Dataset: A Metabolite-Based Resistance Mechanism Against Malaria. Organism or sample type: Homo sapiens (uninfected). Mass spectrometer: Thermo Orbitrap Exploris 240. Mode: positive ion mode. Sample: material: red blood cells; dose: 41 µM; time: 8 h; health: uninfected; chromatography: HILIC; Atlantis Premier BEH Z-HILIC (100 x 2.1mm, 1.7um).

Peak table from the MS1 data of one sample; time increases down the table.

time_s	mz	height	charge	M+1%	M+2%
246	160.137	1.5e5	-	-	-
249	273.138	1.5e5	-	-	-
249	287.154	9.2e4	1	22	-
250	83.060	2.4e5	-	-	-
250	152.147	9.1e4	-	-	-
250	388.317	6.7e4	1	32	-
251	291.070	2.0e5	-	-	-
251	201.975	1.8e5	-	-	-
251	651.145	1.3e5	1	35	35
251	152.118	1.0e5	-	-	-
251	313.125	9.2e4	-	-	-
251	203.971	7.5e4	-	-	-
251	259.123	7.2e4	-	-	-
252	137.046	5.1e5	1	6	-
252	269.088	4.8e5	1	14	-
252	184.985	2.5e5	-	-	-
252	172.133	2.2e5	-	-	-
252	375.321	2.1e5	1	23	11
253	374.301	2.7e5	-	-	-
253	160.136	2.0e5	-	-	-
253	307.044	1.7e5	1	14	-
253	393.339	1.3e5	1	25	-
253	160.138	7.9e4	-	-	-
254	111.091	2.6e5	-	-	-
256	76.074	1.1e5	-	-	-
260	90.091	5.3e5	-	-	-
260	132.102	2.0e5	-	-	-
265	172.106	1.4e5	-	-	-
268	184.985	3.9e5	-	-	-
268	365.127	1.5e5	-	-	-
269	195.122	4.7e5	-	-	-
271	184.108	1.3e5	-	-	-
272	88.075	1.7e5	-	-	-
272	260.124	1.5e5	-	-	-
273	194.117	1.9e5	-	-	-
275	100.112	1.2e5	-	-	-
276	60.044	5.9e5	-	-	-
277	172.133	2.7e5	-	-	-
277	83.060	2.5e5	-	-	-
277	188.128	1.2e5	1	11	-
278	86.096	2.1e5	-	-	-
280	707.490	8.7e4	1	52	-
281	60.044	5.9e5	-	-	-
281	104.107	3.2e5	-	-	-
281	204.116	2.3e5	-	-	-
281	200.128	1.9e5	-	-	-
282	83.060	2.5e5	-	-	-
282	205.120	1.7e5	-	-	-
283	246.090	5.9e5	1	11	-
283	79.021	5.8e5	-	-	-
283	139.119	3.7e5	-	-	-
283	188.128	1.6e5	-	-	-
283	166.081	9.7e4	-	-	-
283	195.122	4.1e5	-	-	-
283	76.039	2.5e5	-	-	-
283	173.109	2.4e5	-	-	-
283	284.046	8.0e4	-	-	-
284	86.096	5.9e5	-	-	-
286	186.221	1.5e5	-	-	-
287	172.133	4.0e5	-	-	-
287	302.116	3.9e5	1	16	-
287	204.113	1.4e5	-	-	-
287	172.102	6.6e4	-	-	-
288	174.038	4.2e5	1	9	-
288	204.109	1.6e5	-	-	-
288	166.081	1.3e5	-	-	-
288	131.049	8.3e4	-	-	-
289	114.066	2.6e5	-	-	-
289	196.094	1.5e5	-	-	-
290	79.021	5.5e5	-	-	-
290	205.120	4.1e5	-	-	-
290	781.254	3.5e5	-	-	-
290	268.011	7.9e4	-	-	-
291	200.128	4.7e5	-	-	-
292	152.056	6.3e5	1	5	-
292	174.038	4.3e5	1	9	-
292	281.149	3.0e5	-	-	-
292	787.274	1.7e5	1	45	-
293	204.116	4.4e5	-	-	-
293	782.257	2.0e5	1	29	-
293	149.059	1.8e5	-	-	-
293	132.098	1.5e5	-	-	-
293	166.082	1.2e5	-	-	-
293	336.169	1.0e5	-	-	-
293	155.080	7.9e4	-	-	-
294	171.103	5.4e5	-	-	-
294	173.109	3.9e5	1	20	-
294	137.071	3.9e5	-	-	-
294	495.342	1.2e5	-	-	-
294	168.090	1.2e5	-	-	-
294	100.112	1.1e5	-	-	-
294	558.201	8.2e4	-	-	-
294	133.099	6.7e4	-	-	-
295	166.082	1.5e5	-	-	-
295	224.128	1.1e5	-	-	-
295	210.049	7.7e4	-	-	-
295	663.452	7.2e4	-	-	-
296	162.112	1.0e5	-	-	-
296	387.084	9.8e4	-	-	-
296	190.086	9.0e4	-	-	-
296	204.095	7.9e4	-	-	-
296	182.129	7.7e4	-	-	-
296	204.146	7.4e4	-	-	-
296	204.153	7.3e4	-	-	-
296	229.199	6.8e4	-	-	-
296	172.133	6.3e5	-	-	-
296	85.028	1.6e5	-	-	-
296	185.983	1.2e5	-	-	-
296	204.200	9.3e4	-	-	-
296	542.206	7.2e4	-	-	-
297	204.111	2.2e5	-	-	-
297	204.163	1.4e5	-	-	-
297	204.101	1.3e5	-	-	-
297	353.100	1.1e5	-	-	-
298	207.130	1.7e5	-	-	-
299	407.238	2.8e5	-	-	-
300	85.028	3.2e5	-	-	-
300	123.055	2.3e5	-	-	-
300	182.985	1.2e5	-	-	-
300	100.112	1.1e5	-	-	-
300	226.105	6.6e4	-	-	-
301	120.102	1.5e5	-	-	-
301	205.132	1.4e5	-	-	-
301	85.027	1.2e5	-	-	-
301	749.276	7.7e4	-	-	-
301	214.253	7.5e4	-	-	-
301	681.482	6.9e4	-	-	-
302	104.107	1.6e5	-	-	-
302	243.170	1.2e5	-	-	-
303	619.163	1.3e5	-	-	-
304	204.109	2.5e5	-	-	-
304	204.138	2.4e5	-	-	-
304	145.049	2.0e5	-	-	-
304	132.094	8.0e4	-	-	-
304	341.243	7.2e4	-	-	-
305	747.270	5.5e5	1	47	-
305	158.117	4.7e5	1	15	-
305	204.084	1.4e5	-	-	-
305	462.361	7.1e4	-	-	-
306	138.115	2.9e5	-	-	-
306	133.099	2.2e5	-	-	-
306	181.988	1.4e5	-	-	-
306	204.140	1.1e5	-	-	-
306	173.128	9.7e4	-	-	-
306	307.043	9.4e4	-	-	-
306	204.168	8.1e4	-	-	-
306	754.287	8.0e4	-	-	-
306	769.251	6.8e4	-	-	-
307	184.985	3.8e5	-	-	-
307	341.098	9.8e4	-	-	-
307	132.099	5.0e5	-	-	-
307	134.106	2.5e5	-	-	-
307	198.160	6.8e4	-	-	-
309	132.105	3.6e5	-	-	-
309	212.106	8.6e4	-	-	-
309	204.097	7.3e4	-	-	-
310	275.053	1.7e5	-	-	-
310	319.116	1.6e5	-	-	-
311	461.358	2.4e5	-	-	-
311	199.180	1.4e5	-	-	-
311	132.107	1.1e5	-	-	-
311	615.183	7.1e4	-	-	-
312	60.044	3.9e5	-	-	-
312	397.153	1.2e5	-	-	-
314	195.122	3.9e5	-	-	-
314	173.136	1.4e5	-	-	-
315	205.120	5.1e5	-	-	-
315	204.133	2.6e5	-	-	-
315	204.085	1.1e5	-	-	-
316	76.039	2.8e5	-	-	-
316	160.097	6.8e4	-	-	-
317	195.122	4.8e5	-	-	-
317	184.985	4.2e5	-	-	-
317	202.144	2.4e5	-	-	-
317	707.490	9.9e4	-	-	-
317	226.105	6.9e4	-	-	-
318	166.086	3.8e5	-	-	-
318	186.981	1.9e5	-	-	-
318	159.149	1.3e5	-	-	-
318	142.086	1.2e5	-	-	-
318	100.112	1.2e5	-	-	-
318	374.301	9.8e4	-	-	-
318	242.079	7.3e4	-	-	-
319	85.028	1.7e5	-	-	-
320	204.135	2.2e5	-	-	-
320	209.091	8.1e4	-	-	-
320	184.985	4.1e5	-	-	-
320	336.169	7.6e4	-	-	-
320	262.085	7.5e4	-	-	-
321	194.117	2.0e5	-	-	-
321	201.131	1.6e5	-	-	-
322	293.135	2.1e5	-	-	-
322	330.088	1.2e5	-	-	-
322	294.128	7.5e4	-	-	-
323	260.106	1.2e5	-	-	-
323	140.962	7.0e4	-	-	-
323	203.158	6.6e4	-	-	-
326	347.217	2.5e5	1	24	-
327	260.124	2.1e5	-	-	-
329	145.099	2.9e5	-	-	-
